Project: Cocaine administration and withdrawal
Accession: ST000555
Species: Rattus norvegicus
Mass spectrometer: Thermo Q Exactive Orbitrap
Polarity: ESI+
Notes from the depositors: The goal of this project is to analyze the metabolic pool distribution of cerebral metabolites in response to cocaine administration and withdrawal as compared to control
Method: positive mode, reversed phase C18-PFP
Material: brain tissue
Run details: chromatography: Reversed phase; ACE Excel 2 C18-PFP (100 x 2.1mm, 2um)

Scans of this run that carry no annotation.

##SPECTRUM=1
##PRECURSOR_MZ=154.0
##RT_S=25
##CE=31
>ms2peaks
(93.1, 87) | (95.2, 123) | (97.2, 33)
(107.1, 117) | (108.1, 42) | (109.1, 159)
(111.2, 46) | (121.1, 182) | (125.1, 111)
(126.2, 38) | (135.3, 545) | (136.0, 999)
(137.1, 53)

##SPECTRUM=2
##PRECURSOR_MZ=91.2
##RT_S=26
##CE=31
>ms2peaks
(73.1, 999)

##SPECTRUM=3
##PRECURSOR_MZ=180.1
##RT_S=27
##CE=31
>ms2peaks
(105.1, 36) | (123.1, 51) | (132.1, 40)
(133.1, 468) | (134.1, 628) | (135.1, 172)
(137.1, 37) | (138.2, 35) | (145.1, 41)
(147.0, 47) | (151.0, 155) | (152.1, 154)
(161.3, 156) | (162.0, 444) | (163.2, 999)

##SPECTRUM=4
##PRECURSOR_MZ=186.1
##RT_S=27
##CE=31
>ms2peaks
(77.1, 75) | (95.1, 94) | (104.1, 97)
(110.2, 215) | (111.1, 36) | (120.1, 135)
(123.1, 154) | (138.1, 36) | (139.1, 103)
(140.1, 42) | (142.9, 190) | (149.1, 42)
(151.1, 97) | (153.0, 33) | (157.1, 111)
(167.0, 515) | (168.2, 234) | (169.0, 551)
(170.1, 999)

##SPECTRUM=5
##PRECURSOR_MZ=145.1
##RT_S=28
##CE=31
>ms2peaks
(85.1, 999) | (86.2, 70) | (98.2, 37)
(99.1, 157) | (102.0, 69) | (103.1, 74)
(126.0, 41) | (127.1, 867)

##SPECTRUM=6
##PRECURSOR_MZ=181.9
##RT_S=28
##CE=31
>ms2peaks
(105.1, 53) | (123.1, 36) | (133.2, 513)
(134.1, 999) | (135.1, 444) | (136.1, 62)
(140.2, 30) | (162.1, 44) | (163.3, 247)
(164.0, 596) | (165.0, 45)

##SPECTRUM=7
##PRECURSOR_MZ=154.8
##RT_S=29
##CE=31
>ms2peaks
(81.1, 39) | (93.2, 213) | (95.1, 115)
(97.2, 67) | (99.2, 39) | (108.1, 56)
(109.1, 383) | (110.2, 123) | (111.1, 66)
(112.1, 34) | (113.1, 50) | (119.2, 39)
(126.1, 65) | (127.1, 102) | (136.0, 999)
(137.1, 882) | (145.5, 41)

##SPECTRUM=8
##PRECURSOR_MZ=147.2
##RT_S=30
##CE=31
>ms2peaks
(72.1, 511) | (73.1, 31) | (75.1, 270)
(112.1, 126) | (129.1, 999) | (130.2, 127)

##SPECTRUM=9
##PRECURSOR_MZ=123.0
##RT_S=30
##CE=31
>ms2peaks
(57.1, 168) | (67.1, 170) | (79.1, 557)
(80.1, 46) | (81.2, 999) | (93.1, 36)
(94.3, 118) | (95.2, 625) | (96.3, 30)
(100.2, 90) | (104.1, 88) | (105.1, 435)
(113.7, 80) | (114.6, 150) | (123.2, 53)

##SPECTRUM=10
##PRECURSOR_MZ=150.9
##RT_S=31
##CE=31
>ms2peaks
(107.1, 248) | (109.1, 57) | (123.1, 99)
(132.1, 165) | (133.0, 999)

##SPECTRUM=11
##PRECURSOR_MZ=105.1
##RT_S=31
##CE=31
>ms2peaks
(87.2, 999)

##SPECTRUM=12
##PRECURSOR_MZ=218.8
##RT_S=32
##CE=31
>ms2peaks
(200.9, 999) | (218.8, 65)

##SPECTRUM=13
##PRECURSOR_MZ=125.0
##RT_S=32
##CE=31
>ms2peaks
(57.3, 43) | (69.0, 34) | (81.1, 182)
(82.1, 101) | (83.1, 69) | (84.2, 52)
(85.0, 363) | (92.9, 82) | (95.2, 65)
(96.1, 125) | (97.1, 292) | (98.1, 67)
(99.2, 46) | (106.2, 74) | (107.2, 115)
(108.3, 143) | (109.1, 60) | (111.3, 32)
(115.1, 999) | (115.8, 204) | (118.4, 63)
(125.0, 68)

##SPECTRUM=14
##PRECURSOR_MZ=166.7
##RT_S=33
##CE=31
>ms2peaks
(60.2, 120) | (70.1, 62) | (81.2, 52)
(97.2, 37) | (105.2, 49) | (107.1, 123)
(109.2, 49) | (112.2, 61) | (120.1, 427)
(121.2, 288) | (122.1, 64) | (123.1, 263)
(124.3, 69) | (125.2, 163) | (135.1, 67)
(136.7, 560) | (138.1, 202) | (139.1, 360)
(145.3, 50) | (147.9, 389) | (149.1, 999)
(157.7, 486)

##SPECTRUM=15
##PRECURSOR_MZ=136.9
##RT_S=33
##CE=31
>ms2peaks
(81.2, 55) | (93.1, 83) | (95.2, 107)
(107.1, 31) | (108.0, 196) | (109.1, 87)
(117.2, 90) | (118.0, 999) | (119.1, 336)

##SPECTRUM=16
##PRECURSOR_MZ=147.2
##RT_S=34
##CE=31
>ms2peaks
(129.1, 64) | (130.1, 999)

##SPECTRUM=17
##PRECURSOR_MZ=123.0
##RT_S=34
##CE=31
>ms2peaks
(57.3, 77) | (67.4, 113) | (76.2, 46)
(79.1, 289) | (81.2, 999) | (93.0, 66)
(95.2, 405) | (96.2, 61) | (99.7, 86)
(103.1, 109) | (104.1, 45) | (105.1, 332)
(106.2, 42) | (123.1, 185)

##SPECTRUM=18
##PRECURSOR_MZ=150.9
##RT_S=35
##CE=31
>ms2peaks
(93.1, 36) | (95.0, 63) | (104.3, 44)
(105.4, 38) | (106.3, 66) | (107.1, 622)
(108.2, 50) | (109.1, 230) | (122.3, 107)
(123.1, 510) | (124.2, 66) | (127.1, 346)
(130.1, 47) | (131.9, 439) | (133.1, 999)
(134.1, 85)

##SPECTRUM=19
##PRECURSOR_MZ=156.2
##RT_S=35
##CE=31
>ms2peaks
(110.1, 999)

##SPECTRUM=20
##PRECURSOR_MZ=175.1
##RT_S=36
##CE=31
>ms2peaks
(60.1, 554) | (70.1, 64) | (112.1, 38)
(114.2, 36) | (116.1, 520) | (130.1, 426)
(157.1, 840) | (158.1, 999)

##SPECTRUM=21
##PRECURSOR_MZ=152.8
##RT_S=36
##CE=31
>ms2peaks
(72.2, 148) | (83.2, 80) | (85.2, 229)
(96.0, 56) | (97.1, 122) | (98.1, 299)
(107.2, 199) | (108.3, 163) | (109.2, 173)
(120.9, 999) | (124.2, 777) | (125.0, 269)
(134.2, 262) | (135.2, 476) | (136.1, 276)
(137.0, 93)

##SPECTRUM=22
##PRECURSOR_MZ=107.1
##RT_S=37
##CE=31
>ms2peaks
(60.1, 303) | (79.2, 149) | (88.2, 87)
(89.2, 478) | (107.0, 999)

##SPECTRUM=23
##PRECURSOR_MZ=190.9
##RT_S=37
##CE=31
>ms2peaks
(122.9, 999)

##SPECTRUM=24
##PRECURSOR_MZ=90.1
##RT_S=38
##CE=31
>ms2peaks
(72.1, 999)

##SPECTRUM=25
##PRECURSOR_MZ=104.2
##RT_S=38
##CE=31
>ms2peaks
(60.2, 999) | (104.2, 317)

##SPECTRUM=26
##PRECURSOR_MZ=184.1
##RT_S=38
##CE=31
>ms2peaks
(60.1, 136) | (86.1, 999) | (87.2, 57)
(125.0, 283) | (166.1, 47)

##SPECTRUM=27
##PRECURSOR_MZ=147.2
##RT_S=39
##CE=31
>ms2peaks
(130.0, 999)

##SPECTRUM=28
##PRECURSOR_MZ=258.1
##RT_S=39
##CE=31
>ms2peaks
(104.1, 999)

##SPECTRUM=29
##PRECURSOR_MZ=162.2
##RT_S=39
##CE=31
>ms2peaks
(60.1, 882) | (61.2, 37) | (85.1, 51)
(102.2, 330) | (103.1, 999) | (104.1, 40)

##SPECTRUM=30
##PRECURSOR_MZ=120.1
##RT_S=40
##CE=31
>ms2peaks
(74.1, 938) | (102.1, 999)
